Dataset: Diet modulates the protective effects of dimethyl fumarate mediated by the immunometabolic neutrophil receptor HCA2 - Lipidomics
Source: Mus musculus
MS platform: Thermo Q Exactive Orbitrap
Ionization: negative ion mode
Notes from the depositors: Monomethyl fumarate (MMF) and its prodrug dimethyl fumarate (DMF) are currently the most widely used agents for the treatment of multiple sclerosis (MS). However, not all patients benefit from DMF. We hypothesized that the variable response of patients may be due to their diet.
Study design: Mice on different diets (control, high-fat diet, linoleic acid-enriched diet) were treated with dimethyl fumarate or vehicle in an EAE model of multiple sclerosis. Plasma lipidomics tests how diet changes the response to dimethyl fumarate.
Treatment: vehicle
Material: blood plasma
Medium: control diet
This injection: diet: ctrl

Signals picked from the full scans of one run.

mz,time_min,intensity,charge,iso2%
1417.607,16.75,1.6e5,1,-
1148.627,16.75,1.5e5,1,-
2219.279,16.75,1.5e5,1,-
944.670,16.75,1.5e5,1,-
1209.583,16.75,1.4e5,1,-
1607.555,16.75,1.4e5,-,-
1325.575,16.75,1.3e5,1,65
1277.570,16.75,1.3e5,1,-
1284.600,16.75,1.2e5,1,-
1022.759,16.75,1.1e5,-,-
1019.636,16.75,1.1e5,-,-
1039.693,16.75,1.1e5,1,-
1027.604,16.75,1.1e5,-,-
1216.618,16.75,1.1e5,1,-
1175.668,16.75,1.1e5,1,-
971.706,16.75,9.7e4,1,-
1243.653,16.75,9.7e4,-,-
1057.635,16.75,9.5e4,-,-
2286.261,16.75,9.1e4,-,-
664.626,16.75,8.8e4,-,-
1193.612,16.75,8.5e4,-,-
1195.779,16.75,8.5e4,-,-
989.649,16.75,8.2e4,-,-
1125.625,16.75,8.1e4,-,-
959.616,16.75,8.1e4,-,-
1345.556,16.75,7.8e4,1,-
800.616,16.75,7.8e4,-,-
1461.550,16.75,7.3e4,1,53
1311.643,16.75,7.3e4,-,-
2096.314,16.75,7.2e4,-,-
745.615,16.75,6.7e4,-,-
1676.545,16.75,5.9e4,-,-
1163.577,16.75,5.7e4,-,-
1397.569,16.75,5.6e4,-,-
1413.546,16.75,5.5e4,-,-
2074.280,16.75,5.3e4,-,-
509.495,16.75,4.6e4,-,-
1339.591,16.75,4.4e4,-,-
1441.573,16.75,4.2e4,-,-
1407.577,16.75,4.1e4,-,-
708.651,16.81,1.7e5,-,-
1485.595,16.81,1.3e5,1,-
1107.682,16.81,1.0e5,1,-
1393.564,16.81,1.0e5,1,74
1352.592,16.81,9.9e4,1,-
2029.332,16.81,8.8e4,-,-
754.656,16.81,8.7e4,-,-
1010.829,16.81,8.3e4,-,-
1420.578,16.81,7.7e4,1,-
686.426,16.81,7.6e4,-,-
1095.590,16.81,6.2e4,-,-
1529.533,16.81,6.1e4,1,-
1329.582,16.81,5.4e4,-,-
1291.584,16.81,4.9e4,-,-
714.457,16.81,4.8e4,-,-
1488.568,16.81,4.5e4,-,-
1481.535,16.81,4.3e4,-,-
1475.566,16.81,4.2e4,-,-
1271.604,16.81,4.0e4,-,-
1515.600,16.81,3.9e4,-,-
872.679,16.85,3.4e5,-,-
682.636,16.85,2.5e5,-,-
888.672,16.85,1.8e5,1,-
1189.766,16.85,1.3e5,1,-
778.578,16.85,1.2e5,1,-
728.642,16.85,1.1e5,-,-
996.743,16.85,1.1e5,1,-
771.640,16.85,8.1e4,-,-
956.719,16.85,7.2e4,1,-
658.394,16.85,6.6e4,-,-
1621.570,16.85,6.4e4,1,-
1026.753,16.85,6.3e4,-,-
394.891,16.85,6.0e4,-,-
1379.627,16.85,5.3e4,-,-
1743.522,16.85,4.0e4,-,-
900.716,16.89,4.9e5,1,16
1104.868,16.89,1.9e5,1,-
1060.652,16.89,1.7e5,1,-
1672.383,16.89,1.1e5,1,-
1808.356,16.89,1.0e5,-,-
1128.640,16.89,7.9e4,1,-
1875.344,16.89,7.5e4,-,-
1608.558,16.89,7.2e4,-,-
856.605,16.89,6.5e4,-,-
1675.544,16.89,6.4e4,-,-
938.631,16.89,6.1e4,1,-
1196.631,16.89,5.5e4,-,-
1689.555,16.89,4.5e4,-,-
1076.630,16.89,4.3e4,-,-
784.624,16.93,6.9e5,1,15
992.665,16.93,4.5e5,1,23
870.705,16.93,1.7e5,1,-
852.612,16.93,1.4e5,1,-
910.610,16.93,8.2e4,-,-
888.716,16.93,7.2e4,-,-
972.589,16.93,7.1e4,-,-
920.602,16.93,6.6e4,1,-
914.647,16.93,6.2e4,-,-
978.599,16.93,6.0e4,1,-
970.669,16.93,4.9e4,-,-
1171.783,16.96,9.9e4,-,-
988.588,16.96,5.8e4,-,-
1074.668,16.96,4.1e4,1,-
942.812,16.96,3.8e4,-,-
648.632,17.00,7.5e5,1,11
692.622,17.00,6.5e5,1,-
646.616,17.00,3.9e5,1,-
684.611,17.00,3.6e5,-,-
711.628,17.00,3.3e5,-,-
682.593,17.00,1.8e5,-,-
709.612,17.00,1.7e5,1,-
686.607,17.00,1.1e5,-,-
1006.678,17.00,8.1e4,1,-
812.536,17.00,3.8e4,-,-
938.690,17.02,3.8e5,1,23
976.741,17.02,1.2e5,1,-
738.666,17.06,7.5e4,-,-
780.596,17.11,1.8e5,1,32
998.763,17.11,1.3e5,1,-
1147.784,17.11,8.6e4,1,-
1002.756,17.11,8.0e4,1,-
1066.751,17.11,5.4e4,1,-
692.659,17.11,5.1e4,1,-
685.614,17.14,4.9e5,1,10
658.595,17.14,4.6e5,1,35
810.643,17.14,1.3e5,1,-
784.523,17.14,5.1e4,1,92
736.611,17.14,4.7e4,-,-
706.640,17.18,2.6e5,1,-
660.634,17.18,1.5e5,1,-
696.611,17.18,1.0e5,-,-
723.630,17.18,8.5e4,1,-
772.626,17.18,5.0e4,1,-
882.709,17.18,3.7e4,1,-
844.647,17.21,5.5e4,-,-
952.743,17.24,9.3e4,1,-
1118.653,17.24,4.4e4,1,-
914.690,17.27,4.9e5,1,17
930.704,17.27,5.1e4,-,-
1186.640,17.27,3.9e4,-,-
984.746,17.30,7.3e5,1,23
1052.732,17.30,1.4e5,1,-
555.480,17.30,1.3e5,1,-
756.675,17.30,1.2e5,1,-
858.710,17.30,1.0e5,-,-
982.678,17.30,9.8e4,1,-
756.594,17.30,9.2e4,1,-
1120.720,17.30,7.5e4,1,-
978.758,17.30,6.7e4,1,-
1188.706,17.30,6.4e4,1,-
1050.666,17.30,6.3e4,1,-
960.829,17.30,5.1e4,1,42
974.765,17.30,4.9e4,-,-
863.716,17.30,4.9e4,-,-
812.702,17.30,4.4e4,-,-
883.670,17.30,4.3e4,-,-
1256.694,17.30,4.2e4,1,-
1324.685,17.30,3.7e4,1,-
729.639,17.34,5.1e5,1,14
677.553,17.34,3.8e5,1,13
780.636,17.34,1.1e5,1,-
857.682,17.34,7.1e4,-,-
826.629,17.34,6.2e4,1,-
830.546,17.34,5.5e4,1,34
828.546,17.34,4.7e4,1,-
822.641,17.34,3.8e4,-,-
1010.762,17.37,3.0e5,1,-
724.649,17.37,1.6e5,1,-
796.522,17.37,1.3e5,1,106
779.540,17.37,1.2e5,1,-
769.511,17.37,1.1e5,1,27
794.598,17.37,1.1e5,1,-
748.610,17.37,1.0e5,-,-
762.529,17.37,9.1e4,1,-
762.560,17.37,6.6e4,1,63
1078.748,17.37,6.3e4,1,-
858.645,17.37,6.0e4,1,-
928.799,17.37,6.0e4,1,-
714.544,17.37,4.7e4,-,-
765.561,17.37,4.3e4,-,-
716.541,17.37,4.3e4,1,-
1146.737,17.37,4.1e4,1,-
1084.773,17.37,4.0e4,1,-
961.776,17.40,9.6e4,1,27
1072.761,17.40,3.9e4,1,-
941.700,17.44,3.2e5,1,16
1009.688,17.44,1.8e5,1,18
664.628,17.44,6.3e4,-,-
1028.776,17.44,5.3e4,1,-
813.689,17.46,1.1e5,1,18
1078.679,17.46,7.6e4,1,-
1036.778,17.46,5.8e4,-,-
696.654,17.49,5.6e4,1,-
836.659,17.49,5.1e4,1,-
870.710,17.53,3.7e5,1,17
824.704,17.53,1.4e5,1,15
784.627,17.53,8.0e4,1,-
887.696,17.53,4.3e4,-,-
935.763,17.57,1.1e5,1,-
909.747,17.57,4.0e4,1,-
